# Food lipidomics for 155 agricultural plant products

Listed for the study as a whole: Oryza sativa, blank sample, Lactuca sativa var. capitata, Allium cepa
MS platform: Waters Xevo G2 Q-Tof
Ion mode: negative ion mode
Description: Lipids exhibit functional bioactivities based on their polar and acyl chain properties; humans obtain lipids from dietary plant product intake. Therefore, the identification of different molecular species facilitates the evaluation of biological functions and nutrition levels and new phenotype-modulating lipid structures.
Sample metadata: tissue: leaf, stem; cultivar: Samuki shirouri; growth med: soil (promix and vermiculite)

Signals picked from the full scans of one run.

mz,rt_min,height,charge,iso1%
841.4954,2.53,3.5e2,-,-
671.4773,2.53,3.0e2,-,-
162.8376,2.53,2.5e2,-,-
869.5019,2.53,2.2e2,-,-
847.4920,2.53,4.8e2,-,-
320.7176,2.53,3.1e2,-,-
136.0524,2.54,2.8e2,-,-
297.8675,2.54,2.7e2,-,-
121.0398,2.54,2.1e2,-,-
638.3993,2.55,2.9e2,-,-
169.8771,2.55,2.2e2,-,-
1155.9815,2.55,3.1e2,3,127
841.4808,2.55,2.9e2,-,-
693.4630,2.55,2.8e2,-,-
263.8881,2.55,2.0e2,-,-
144.8811,2.56,2.0e2,-,-
851.5168,2.56,6.1e2,1,54
144.8835,2.56,2.9e2,-,-
842.4916,2.56,5.5e2,-,-
671.4695,2.57,5.4e2,-,-
1156.3488,2.57,4.0e2,-,-
760.2530,2.57,3.3e2,-,-
636.4081,2.58,5.5e2,-,-
763.2421,2.58,3.1e2,-,-
110.0381,2.58,2.2e2,-,-
137.0097,2.58,2.4e2,-,-
160.8391,2.59,2.0e2,-,-
101.9339,2.59,4.1e2,-,-
199.8071,2.59,3.8e2,-,-
762.2521,2.59,2.5e2,-,-
796.4787,2.59,2.8e2,-,-
257.8244,2.60,4.3e2,-,-
670.4544,2.60,3.6e2,-,-
695.4549,2.60,2.6e2,-,-
691.4259,2.60,3.9e2,-,-
121.0387,2.60,3.7e2,-,-
845.4657,2.61,4.1e2,-,-
322.7153,2.61,2.5e2,-,-
873.5233,2.62,2.9e2,-,-
797.4798,2.62,2.5e2,-,-
884.5010,2.62,6.8e2,-,-
693.4493,2.63,4.3e2,-,-
853.5078,2.63,3.4e2,-,-
869.5041,2.63,3.9e2,-,-
805.5118,2.64,3.2e2,-,-
101.9313,2.64,2.5e2,-,-
176.8443,2.64,7.5e2,-,-
916.5582,2.64,6.8e2,-,-
199.8038,2.64,4.2e2,-,-
142.8864,2.64,2.1e2,-,-
852.5072,2.64,7.0e2,-,-
116.9291,2.64,3.4e2,-,-
696.4664,2.64,2.8e2,-,-
822.5030,2.64,2.6e2,-,-
121.0422,2.65,3.7e2,-,-
806.5216,2.65,2.5e2,-,-
822.5237,2.65,2.3e2,-,-
136.0489,2.65,2.1e2,-,-
257.8192,2.65,4.8e2,-,-
917.5536,2.65,4.4e2,-,-
906.5020,2.65,2.6e2,-,-
694.4424,2.65,2.5e2,-,-
691.4393,2.65,2.0e2,-,-
900.5645,2.66,2.2e2,-,-
671.4581,2.66,7.5e2,-,-
199.8069,2.66,5.5e2,-,-
695.4653,2.66,3.9e2,-,-
829.5138,2.66,3.1e2,-,-
255.8212,2.67,6.1e2,-,-
836.5452,2.67,3.9e2,-,-
821.5159,2.67,2.8e2,-,-
670.4619,2.67,2.3e2,-,-
243.8987,2.67,3.1e2,-,-
828.5092,2.68,4.8e2,-,-
130.0373,2.68,2.2e2,-,-
669.4432,2.68,5.5e2,-,-
180.8415,2.69,5.0e2,-,-
672.4703,2.69,2.8e2,-,-
299.2076,2.69,2.6e2,-,-
137.0095,2.70,3.3e2,-,-
320.7136,2.70,2.6e2,-,-
227.7926,2.70,2.0e2,-,-
852.5225,2.70,3.3e2,-,-
691.4424,2.71,3.1e2,-,-
107.0234,2.71,2.1e2,-,-
136.0511,2.72,3.9e2,-,-
142.8837,2.72,2.2e2,-,-
257.8181,2.73,5.3e2,-,-
159.9777,2.73,3.3e2,-,-
280.2331,2.73,2.2e2,-,-
691.4309,2.73,5.0e2,1,48
763.2465,2.73,4.8e2,-,-
995.5573,2.73,4.5e2,-,-
199.8027,2.73,3.5e2,-,-
760.2470,2.73,3.3e2,1,52
653.4276,2.73,2.9e2,-,-
1052.5827,2.73,2.4e2,-,-
646.4153,2.73,4.0e2,-,-
130.0412,2.73,2.3e2,-,-
1041.5681,2.73,2.2e2,-,-
138.0241,2.73,2.1e2,-,-
823.5214,2.73,2.1e2,-,-
1031.5678,2.74,7.4e2,1,33
1065.5346,2.74,4.7e2,-,-
1127.5602,2.74,5.8e2,-,-
1049.5327,2.74,3.0e2,-,-
953.5556,2.74,2.6e2,-,-
762.2594,2.74,2.5e2,-,-
1129.5506,2.75,2.5e2,-,-
121.0436,2.75,2.5e2,-,-
148.0518,2.75,2.1e2,-,-
144.9250,2.75,2.1e2,-,-
320.7151,2.75,3.0e2,-,-
646.4219,2.75,2.6e2,-,-
1072.5285,2.75,2.3e2,-,-
162.8378,2.75,2.1e2,-,-
635.3941,2.76,3.9e2,-,-
866.5024,2.76,2.6e2,-,-
180.8410,2.76,6.4e2,-,-
124.0526,2.76,2.4e2,-,-
176.8451,2.76,7.1e2,-,-
106.0425,2.76,2.6e2,-,-
953.5821,2.76,2.2e2,-,-
199.8081,2.77,4.0e2,-,-
849.5080,2.77,3.1e2,-,-
952.5806,2.78,6.0e2,-,-
299.2619,2.78,2.7e2,-,-
160.8433,2.79,2.0e2,-,-
180.8384,2.79,6.0e2,-,-
465.3067,2.79,3.4e2,-,-
101.9331,2.79,4.5e2,-,-
951.5890,2.79,4.0e2,-,-
255.8230,2.79,3.6e2,-,-
849.4948,2.80,5.1e2,-,-
838.5403,2.80,2.6e2,-,-
845.4698,2.80,2.4e2,1,74
219.8451,2.81,6.6e2,-,-
691.4300,2.81,2.7e2,-,-
863.4963,2.81,2.6e2,-,-
858.4506,2.81,2.3e2,-,-
322.7162,2.81,2.2e2,-,-
116.9296,2.81,2.4e2,-,-
762.4806,2.81,7.3e2,-,-
121.0405,2.81,3.4e2,-,-
798.5012,2.81,3.3e2,-,-
162.8409,2.82,3.3e2,-,-
918.5725,2.82,6.0e2,-,-
159.9782,2.82,2.8e2,-,-
243.9021,2.82,2.0e2,-,-
854.5222,2.83,2.6e2,-,-
822.5384,2.83,2.4e2,-,-
920.5694,2.83,2.2e2,-,-
757.4598,2.84,4.0e2,-,-
257.8219,2.84,3.2e2,-,-
255.8201,2.84,3.1e2,-,-
669.4496,2.84,6.5e2,-,-
828.5102,2.84,2.1e2,-,-
144.8832,2.84,3.2e2,-,-
919.5719,2.85,5.6e2,1,26
902.5831,2.85,2.0e2,-,-
857.5239,2.86,6.4e2,-,-
830.4996,2.86,3.6e2,-,-
961.5774,2.86,3.5e2,-,-
838.5564,2.86,2.7e2,-,-
176.8417,2.86,7.2e2,-,-
670.4638,2.86,2.8e2,-,-
954.5756,2.86,2.5e2,-,-
160.8410,2.86,2.8e2,-,-
243.8960,2.86,2.2e2,-,-
848.5270,2.86,2.0e2,-,-
142.8846,2.87,3.1e2,-,-
919.5839,2.87,5.2e2,-,-
322.7099,2.87,2.0e2,-,-
961.5856,2.88,5.5e2,-,-
935.5679,2.88,4.4e2,-,-
996.5536,2.88,2.8e2,-,-
180.8421,2.88,5.1e2,-,-
929.6025,2.88,3.9e2,-,-
864.5745,2.89,6.2e2,-,-
134.0348,2.89,2.1e2,-,-
928.5828,2.89,4.3e2,1,39
934.5613,2.89,3.1e2,-,-
928.5999,2.89,6.5e2,-,-
954.5217,2.89,3.2e2,-,-
899.5674,2.89,2.5e2,-,-
123.0570,2.89,2.4e2,-,-
693.4408,2.90,2.5e2,-,-
865.5850,2.91,5.5e2,-,-
256.2354,2.92,2.5e2,-,-
1014.5743,2.93,2.3e2,-,-
671.4687,2.93,2.2e2,-,-
924.5237,2.93,2.1e2,-,-
116.9289,2.94,2.2e2,-,-
831.4981,2.94,6.5e2,-,-
669.4462,2.94,6.5e2,-,-
847.5019,2.95,2.9e2,-,-
142.8793,2.95,2.1e2,-,-
966.5061,2.96,5.4e2,-,-
693.4530,2.96,3.1e2,-,-
809.4573,2.96,2.7e2,-,-
697.4841,2.96,2.5e2,-,-
144.9244,2.96,2.4e2,-,-
903.4759,2.96,7.4e2,1,65
527.2871,2.96,3.2e2,-,-
997.5729,2.96,5.4e2,-,-
891.5315,2.96,4.6e2,-,-
605.4055,2.96,3.9e2,-,-
107.0277,2.96,3.2e2,-,-
121.0420,2.96,2.3e2,-,-
882.5278,2.97,4.5e2,-,-
255.8259,2.97,3.6e2,-,-
893.5600,2.97,1.9e2,-,-
277.2188,2.99,6.4e2,-,-
850.5094,2.99,6.2e2,-,-
513.3058,2.99,5.4e2,-,-
838.5287,2.99,4.6e2,-,-
920.5210,2.99,2.9e2,-,-
871.5066,2.99,2.9e2,-,-
874.5325,3.00,5.5e2,-,-
887.4844,3.00,5.3e2,1,64
967.5015,3.00,5.2e2,-,-
180.8418,3.00,4.8e2,-,-
281.2503,3.01,6.6e2,-,-
950.4922,3.01,6.5e2,-,-
832.5649,3.01,2.2e2,-,-
907.4471,3.01,3.9e2,-,-
608.3861,3.01,3.6e2,-,-
919.5102,3.01,2.9e2,-,-
823.4891,3.02,5.2e2,-,-
947.4815,3.02,4.7e2,-,-
854.5100,3.02,4.6e2,-,-
830.5280,3.02,3.7e2,-,-
914.3847,3.02,3.3e2,-,-
834.5089,3.03,6.2e2,-,-
221.8417,3.03,5.8e2,-,-
281.2461,3.03,4.7e2,-,-
829.5238,3.03,3.4e2,-,-
109.0406,3.04,7.6e2,-,-
299.2083,3.04,2.5e2,-,-
832.5271,3.04,3.7e2,-,-
944.5857,3.04,3.0e2,-,-
827.4925,3.04,2.7e2,-,-
130.0402,3.04,2.0e2,-,-
959.6041,3.05,3.6e2,-,-
121.0408,3.05,3.0e2,-,-
144.8783,3.05,2.8e2,-,-
122.0278,3.05,2.1e2,-,-
691.4327,3.05,2.0e2,-,-
963.6010,3.05,3.9e2,-,-
142.8823,3.05,3.8e2,-,-
124.0493,3.05,3.0e2,-,-
162.8389,3.05,2.6e2,-,-
257.8211,3.05,2.4e2,-,-
671.4637,3.06,4.6e2,-,-
759.4832,3.06,2.2e2,-,-
834.5384,3.06,5.9e2,-,-
199.8060,3.06,5.7e2,-,-
872.5555,3.06,4.0e2,-,-
801.5016,3.06,2.6e2,-,-
913.5928,3.06,2.2e2,-,-
180.8381,3.07,4.1e2,-,-
811.5261,3.07,2.9e2,-,-
844.5146,3.07,2.5e2,-,-
160.8407,3.07,2.3e2,-,-
998.5687,3.07,4.2e2,-,-
943.5273,3.07,2.8e2,-,-
793.5101,3.07,2.5e2,1,61
900.6013,3.07,2.4e2,-,-
983.5524,3.07,2.0e2,-,-
991.5829,3.07,5.9e2,1,73
832.5397,3.07,3.7e2,-,-
825.5423,3.07,3.0e2,-,-
838.5379,3.07,2.3e2,-,-
975.5901,3.08,4.0e2,-,-
1008.5764,3.08,3.5e2,-,-
144.8826,3.08,3.1e2,-,-
159.9758,3.08,2.9e2,-,-
981.5588,3.08,2.8e2,-,-
840.5316,3.08,3.4e2,-,-
605.4104,3.08,3.1e2,-,-
965.5628,3.08,3.0e2,-,-
672.4811,3.08,2.1e2,-,-
695.4596,3.08,1.9e2,-,-
866.6053,3.09,4.8e2,-,-
912.5934,3.09,3.4e2,-,-
101.9326,3.09,2.7e2,-,-
958.4787,3.09,2.5e2,1,73
956.5168,3.10,3.9e2,-,-
866.5945,3.10,3.4e2,1,56
929.5881,3.10,2.8e2,-,-
134.0332,3.10,2.4e2,-,-
936.5749,3.10,2.3e2,-,-
670.4526,3.11,2.9e2,-,-
691.4452,3.11,2.7e2,-,-
900.5656,3.12,4.9e2,1,38
927.5628,3.12,3.4e2,-,-
162.8393,3.12,2.4e2,-,-
811.4728,3.13,7.4e2,-,-
833.5422,3.13,3.8e2,-,-
841.5534,3.13,2.3e2,-,-
123.0550,3.13,1.9e2,-,-
805.5215,3.15,6.9e2,1,65
693.4585,3.15,3.4e2,-,-
1184.8151,3.15,3.2e2,-,-
789.5159,3.15,2.0e2,-,-
669.4539,3.16,6.5e2,-,-
180.8378,3.16,5.2e2,-,-
745.4842,3.18,4.4e2,-,-
910.5805,3.18,3.8e2,-,-
834.4164,3.18,3.5e2,-,-
737.4810,3.18,3.3e2,-,-
852.5153,3.18,3.0e2,-,-
134.0370,3.18,2.3e2,-,-
728.4883,3.18,2.1e2,-,-
911.5817,3.19,3.6e2,-,-
144.0588,3.19,3.0e2,-,-
906.6232,3.21,4.3e2,-,-
634.4320,3.21,2.3e2,-,-
885.5644,3.21,2.1e2,-,-
842.5882,3.22,7.0e2,1,38
299.2008,3.22,3.7e2,-,-
905.4743,3.22,3.4e2,-,-
960.6178,3.22,3.1e2,-,-
106.0411,3.22,2.9e2,-,-
801.5483,3.25,5.1e2,-,-
872.5830,3.25,3.8e2,-,-
670.4682,3.25,2.6e2,-,-
873.5615,3.26,3.6e2,-,-
884.5636,3.27,4.2e2,-,-
322.7154,3.27,2.3e2,-,-
799.4656,3.27,2.3e2,-,-
932.5175,3.27,2.0e2,-,-
1305.6910,3.29,3.1e2,1,107
804.4688,3.31,5.6e2,-,-
669.4427,3.31,5.4e2,1,51
636.4081,3.31,4.1e2,-,-
746.5035,3.31,2.8e2,-,-
197.8085,3.32,5.0e2,-,-
219.8443,3.32,2.9e2,-,-
144.9218,3.32,2.9e2,-,-
195.8105,3.32,4.7e2,-,-
199.8094,3.32,2.9e2,-,-
107.0254,3.32,2.5e2,-,-
841.5469,3.33,5.1e2,-,-
836.4155,3.33,4.7e2,-,-
671.4517,3.33,2.9e2,-,-
795.5217,3.33,2.3e2,-,-
830.4949,3.34,5.6e2,-,-
142.8780,3.34,2.6e2,-,-
1195.6002,3.36,3.8e2,-,-
1198.8817,3.36,6.0e2,-,-
144.8851,3.36,2.6e2,-,-
463.3447,3.36,2.4e2,-,-
160.0553,3.36,2.3e2,-,-
936.6201,3.37,6.0e2,1,31
1160.6211,3.37,4.4e2,1,76
664.4408,3.37,2.2e2,-,-
101.9351,3.37,2.0e2,-,-
787.5012,3.38,5.8e2,-,-
957.5279,3.40,5.9e2,-,-
771.5311,3.40,4.5e2,-,-
772.5250,3.40,2.7e2,-,-
159.9746,3.40,2.5e2,-,-
142.8845,3.40,2.0e2,-,-
979.5644,3.41,7.3e2,1,73
921.5623,3.41,5.6e2,-,-
984.5546,3.41,4.7e2,-,-
691.4310,3.41,4.3e2,-,-
886.5934,3.41,2.8e2,-,-
959.5103,3.42,2.0e2,-,-
695.4714,3.45,3.5e2,-,-
843.5069,3.45,2.8e2,-,-
101.9325,3.45,2.8e2,-,-
219.8460,3.46,4.1e2,-,-
788.5158,3.46,2.0e2,-,-
972.5548,3.46,6.6e2,1,58
747.5044,3.46,5.8e2,-,-
809.5139,3.46,5.1e2,-,-
904.5888,3.46,3.9e2,-,-
670.4600,3.46,2.7e2,-,-
199.8052,3.46,2.3e2,-,-
694.4492,3.46,2.1e2,-,-
905.6059,3.47,2.8e2,-,-
735.4802,3.47,2.6e2,-,-
221.8463,3.47,2.3e2,-,-
195.8109,3.47,5.7e2,-,-
834.5459,3.47,5.6e2,-,-
684.5116,3.47,5.6e2,-,-
625.4189,3.47,3.1e2,-,-
692.4274,3.47,2.8e2,-,-
137.0071,3.47,2.7e2,-,-
130.0421,3.47,2.1e2,-,-
693.4558,3.48,3.7e2,-,-
187.9420,3.48,2.9e2,-,-
860.5858,3.48,2.2e2,-,-
745.5245,3.48,2.1e2,-,-
862.5924,3.48,5.6e2,-,-
671.4667,3.48,3.9e2,-,-
830.4874,3.48,3.7e2,-,-
121.0405,3.48,2.4e2,-,-
